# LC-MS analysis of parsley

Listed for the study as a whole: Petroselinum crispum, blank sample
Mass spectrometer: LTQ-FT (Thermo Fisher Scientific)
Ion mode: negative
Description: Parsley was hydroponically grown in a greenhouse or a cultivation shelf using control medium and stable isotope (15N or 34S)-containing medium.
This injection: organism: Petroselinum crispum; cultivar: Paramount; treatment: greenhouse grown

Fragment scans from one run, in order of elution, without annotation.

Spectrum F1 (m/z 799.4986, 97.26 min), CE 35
781.1736 4
725.5521 5
539.5877 3
505.3133 84
493.5085 3
487.3529 100
431.3949 38
413.3396 38
345.4140 3
311.2119 6

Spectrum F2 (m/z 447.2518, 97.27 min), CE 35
431.4621 3
280.2519 100

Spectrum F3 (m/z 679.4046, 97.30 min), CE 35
661.5740 27
660.6296 25
635.1012 100
619.7502 11
447.2095 23
419.3207 15
401.0943 19
277.2932 69
249.3064 15
211.0682 24

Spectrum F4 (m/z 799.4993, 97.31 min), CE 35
726.0234 14
506.4308 100
505.3131 79
488.4349 73
487.2950 58
432.3881 19
431.3995 13
414.3235 33
413.4163 40
311.3173 12

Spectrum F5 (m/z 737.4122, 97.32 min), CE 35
719.5314 11
718.6113 9
693.7621 3
692.9637 6
691.3297 100
690.6584 12
677.3643 4
647.2217 4
591.5873 3
277.1875 8

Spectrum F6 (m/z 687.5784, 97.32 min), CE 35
670.3021 9
668.1078 6
644.9332 6
644.0958 8
642.6453 100
629.1833 4
620.7239 5
572.4544 4
544.0967 4
504.2915 5

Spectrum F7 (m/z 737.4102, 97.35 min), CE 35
719.4581 16
718.6619 7
693.2459 3
691.3006 100
678.8819 3
676.8085 5
565.2991 3
513.1231 4
277.3191 10
223.1914 4

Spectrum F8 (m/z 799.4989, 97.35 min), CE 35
782.5178 17
740.4617 8
506.2994 100
505.2626 97
488.4392 97
487.4086 99
432.3452 30
431.3416 14
414.3502 74
413.3196 44

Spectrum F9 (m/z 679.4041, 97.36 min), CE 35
661.5981 72
660.6197 18
635.3260 100
633.1708 22
621.7056 17
605.3865 19
447.2567 18
429.4570 18
277.3034 56
249.1376 13

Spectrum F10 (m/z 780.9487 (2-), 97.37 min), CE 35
763.6565 43
762.7864 29
745.6946 8
735.3400 100
697.3956 8
692.9799 11
457.2596 13
280.9769 10
277.2889 14
221.2357 8

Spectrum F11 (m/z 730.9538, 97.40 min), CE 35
713.6797 43
712.4058 43
687.9567 56
684.0952 42
647.0284 35
531.0868 37
431.1708 37
331.2212 46
281.1082 100
269.1650 50

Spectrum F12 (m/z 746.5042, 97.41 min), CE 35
727.7386 14
702.8572 23
682.0563 47
510.2925 15
509.2910 16
508.3634 14
415.2695 16
280.2193 39
279.2610 100
255.2051 59

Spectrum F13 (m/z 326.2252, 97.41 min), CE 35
309.2308 6
308.1548 15
307.2013 26
258.2262 8
257.2532 40
242.1414 32
189.0399 13
183.0506 16
174.1105 18
134.9967 100

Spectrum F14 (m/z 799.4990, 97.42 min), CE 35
725.4560 12
506.2525 100
505.3043 81
488.3073 93
487.1923 71
432.2761 30
431.1908 32
414.3387 52
413.2271 42
370.4479 8

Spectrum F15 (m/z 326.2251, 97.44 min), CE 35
308.3749 13
307.2833 10
257.1269 37
242.1266 28
189.1379 18
184.0383 12
183.1496 21
175.1419 10
174.0915 29
135.0535 100

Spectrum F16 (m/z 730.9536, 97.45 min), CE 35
713.4848 100
712.4249 40
687.6214 34
686.6931 32
683.9796 37
670.1115 25
530.9858 65
498.0459 24
281.0551 32
269.0375 35

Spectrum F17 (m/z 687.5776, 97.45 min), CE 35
669.4736 7
667.0438 4
643.2315 5
641.6290 100
611.8477 2

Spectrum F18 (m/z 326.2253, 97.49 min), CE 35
307.3410 17
281.2635 10
257.2517 31
242.1535 25
189.1112 21
184.1369 7
182.9223 20
174.9606 17
174.0072 28
134.9274 100

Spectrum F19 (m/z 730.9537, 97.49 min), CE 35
712.7056 87
686.5070 35
580.9107 97
481.1628 61
431.0879 97
381.0772 81
370.8648 69
331.0094 100
281.0427 95
219.0718 33

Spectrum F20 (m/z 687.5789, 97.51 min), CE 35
671.3292 3
669.5930 8
668.8980 3
643.1275 9
641.6568 100
629.4957 3
627.4477 6
587.8804 2
449.5025 2

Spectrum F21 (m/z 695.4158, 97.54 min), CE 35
677.6215 29
676.5759 25
659.4255 9
651.0577 10
649.2820 7
637.3607 5
635.2568 8
630.9355 100
605.7056 7
443.4536 6

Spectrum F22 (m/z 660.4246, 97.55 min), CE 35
642.1286 6
641.2309 10
614.3593 6
613.5829 6
570.1711 6
555.6938 10
476.2057 48
380.3286 12
279.1778 100
201.1643 59

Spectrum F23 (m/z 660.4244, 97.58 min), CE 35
642.6478 5
641.8748 8
618.2559 5
615.9871 8
615.1462 6
613.9094 9
592.1295 4
476.4456 37
279.3403 100
201.2246 82

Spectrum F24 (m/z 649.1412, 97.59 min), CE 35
631.5579 11
630.7519 7
605.9081 6
605.1417 100
604.5306 2
603.6314 6
602.2443 5
587.8459 5
587.0881 4
485.5630 3

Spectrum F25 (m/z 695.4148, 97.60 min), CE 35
677.6177 59
676.6428 34
674.9604 24
651.2722 37
635.5657 15
634.7778 22
631.8799 10
631.0002 100
611.4469 13
393.4449 13

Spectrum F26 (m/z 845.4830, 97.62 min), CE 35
780.9533 14
699.4399 100
681.4091 6
553.4988 18
535.5143 4

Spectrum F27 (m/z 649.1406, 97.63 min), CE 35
631.4530 21
630.5670 15
612.2124 4
605.3015 100
604.6922 16
590.7686 4
588.0512 4
587.2820 14
564.4703 5
255.1967 4

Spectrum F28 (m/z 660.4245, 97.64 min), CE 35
642.4886 11
641.8426 8
613.7890 7
600.4373 8
592.1488 6
476.2984 38
398.1769 7
380.2368 10
279.3091 94
201.0614 100

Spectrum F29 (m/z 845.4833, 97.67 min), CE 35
781.0069 7
699.4606 100
681.5092 7
553.5060 15
535.4908 5

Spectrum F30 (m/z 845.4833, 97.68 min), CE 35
828.1573 3
781.9165 3
700.6066 100
699.6697 58
682.4767 6
554.5090 17
553.4043 11
536.5570 3
535.5261 3

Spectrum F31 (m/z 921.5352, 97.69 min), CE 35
903.5252 3
775.5499 100
757.3926 8
507.4474 8
505.4421 8
487.2836 3
433.3607 3
431.4437 6
413.2888 4

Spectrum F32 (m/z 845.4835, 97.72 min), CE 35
780.9620 4
699.4529 100
681.5510 5
553.5859 15
535.5200 4

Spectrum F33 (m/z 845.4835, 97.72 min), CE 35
700.5142 100
699.5029 29
682.5396 5
681.4266 3
554.5601 12
553.4849 9
536.5398 3
535.6585 4

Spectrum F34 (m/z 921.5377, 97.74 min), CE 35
775.4758 100
757.5458 6
507.4155 7
505.4139 9
489.4157 3
487.3458 6
433.3695 3
431.3292 3
415.2098 3
413.3087 4

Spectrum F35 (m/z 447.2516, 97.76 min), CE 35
279.2345 100

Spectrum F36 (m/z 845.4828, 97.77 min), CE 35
700.5009 100
699.4296 32
682.5081 5
681.5931 2
554.5528 14
553.4916 10
536.5356 2
535.5017 3

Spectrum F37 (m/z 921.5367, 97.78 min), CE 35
903.6193 5
775.5232 100
757.5107 10
507.3297 12
505.3719 11
489.2668 9
487.3524 6
433.2877 5
415.3560 5
413.2097 8

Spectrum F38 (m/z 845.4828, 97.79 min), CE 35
803.2499 2
701.5901 100
700.4722 36
699.6434 14
683.4089 5
555.5224 10
554.6504 7
553.7177 5

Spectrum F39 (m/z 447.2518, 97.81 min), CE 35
279.2796 100

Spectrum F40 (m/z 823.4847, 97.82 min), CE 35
805.4663 41
804.6592 30
791.7712 33
787.7104 100
779.0267 52
777.1573 50
775.6479 35
762.7902 30
698.9515 38
311.3019 24

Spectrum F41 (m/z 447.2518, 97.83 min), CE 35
431.1843 5
280.3067 100
279.2816 38

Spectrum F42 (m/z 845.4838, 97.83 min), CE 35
829.5201 5
701.4637 100
700.4538 51
683.2991 4
555.5952 10
554.5975 9
553.4082 3
535.6858 3

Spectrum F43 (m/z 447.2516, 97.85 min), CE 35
279.2560 100

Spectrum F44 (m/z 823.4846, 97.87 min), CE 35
805.4984 82
804.7384 33
787.6124 57
786.5360 91
778.9726 41
763.1252 100
739.0411 33
734.4688 56
629.7155 49
536.6638 29

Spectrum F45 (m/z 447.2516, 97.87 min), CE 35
431.3284 7
429.4237 3
280.2885 100
279.2608 43

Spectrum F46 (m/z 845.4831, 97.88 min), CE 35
829.7213 8
787.4500 3
701.4928 100
700.6541 72
699.4811 18
683.5275 11
555.5759 15
554.5438 18
553.3717 3
537.6041 5

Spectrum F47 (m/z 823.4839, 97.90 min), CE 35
817.4210 30
805.1012 100
791.4219 35
787.3724 92
780.6177 31
778.7803 31
776.8871 80
765.4241 32
685.6662 30
492.3278 35

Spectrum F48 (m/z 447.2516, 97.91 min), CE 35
431.3041 11
430.3528 3
429.4928 4
279.2299 100
184.8442 4

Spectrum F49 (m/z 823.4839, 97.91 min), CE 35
805.9427 20
804.9301 100
788.0669 55
778.7270 21
773.7007 22
764.3842 58
748.7297 18
720.0255 16
507.6657 17
493.8437 30

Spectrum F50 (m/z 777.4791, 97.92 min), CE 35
759.5571 98
756.9656 25
732.7136 37
731.4547 52
713.2130 48
692.9910 29
617.5652 22
527.2003 57
291.2748 100
249.2845 31

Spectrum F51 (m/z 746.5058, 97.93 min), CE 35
727.6844 25
510.3219 21
509.3323 53
508.4518 23
489.4370 27
466.4454 22
326.3013 26
280.2318 56
279.2524 79
255.2651 100

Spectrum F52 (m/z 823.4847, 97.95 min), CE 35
806.0831 47
805.0167 100
788.3943 26
786.8269 45
778.2205 40
764.3998 98
746.2855 20
739.8013 20
722.2362 19
705.8661 25

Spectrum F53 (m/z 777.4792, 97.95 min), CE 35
759.9119 41
759.1480 50
756.9374 37
731.6634 20
717.8846 44
713.0547 47
703.6988 22
527.4257 18
339.1223 19
291.3633 100

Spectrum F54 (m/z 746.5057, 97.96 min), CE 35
728.2602 48
686.4599 40
510.3127 34
509.3683 64
508.4341 26
415.3140 39
342.3432 29
280.3525 47
279.3047 100
256.2301 40

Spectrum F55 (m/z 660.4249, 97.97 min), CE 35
643.7525 42
640.9744 31
617.4645 100
615.0635 40
563.5384 16
477.3883 24
476.5458 18
280.2807 52
279.2714 85
201.0732 65

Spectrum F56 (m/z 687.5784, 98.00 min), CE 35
672.0611 4
669.2980 8
643.5682 5
642.5198 11
641.5558 100
627.5201 3
592.2338 3
587.5490 3
541.7394 4
407.2373 3

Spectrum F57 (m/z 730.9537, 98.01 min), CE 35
712.9338 100
711.9288 89
687.4913 40
581.1066 54
482.4214 45
481.2589 45
431.1355 77
380.8826 67
331.0700 58
280.9974 79

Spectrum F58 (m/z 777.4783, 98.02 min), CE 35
759.5738 100
732.6780 69
717.5257 48
713.0526 67
703.2684 25
693.0435 43
527.2944 50
479.4046 26
291.2810 75
249.2846 90

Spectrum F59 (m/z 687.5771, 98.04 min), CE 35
670.4551 5
669.2233 6
667.0676 5
643.8202 4
643.1046 15
641.6649 100
403.3690 2

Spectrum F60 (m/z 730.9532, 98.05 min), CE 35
713.6866 68
712.6735 100
694.4504 39
686.8099 35
683.8085 50
584.7377 35
579.2426 33
481.0493 38
381.2501 48
331.0241 61
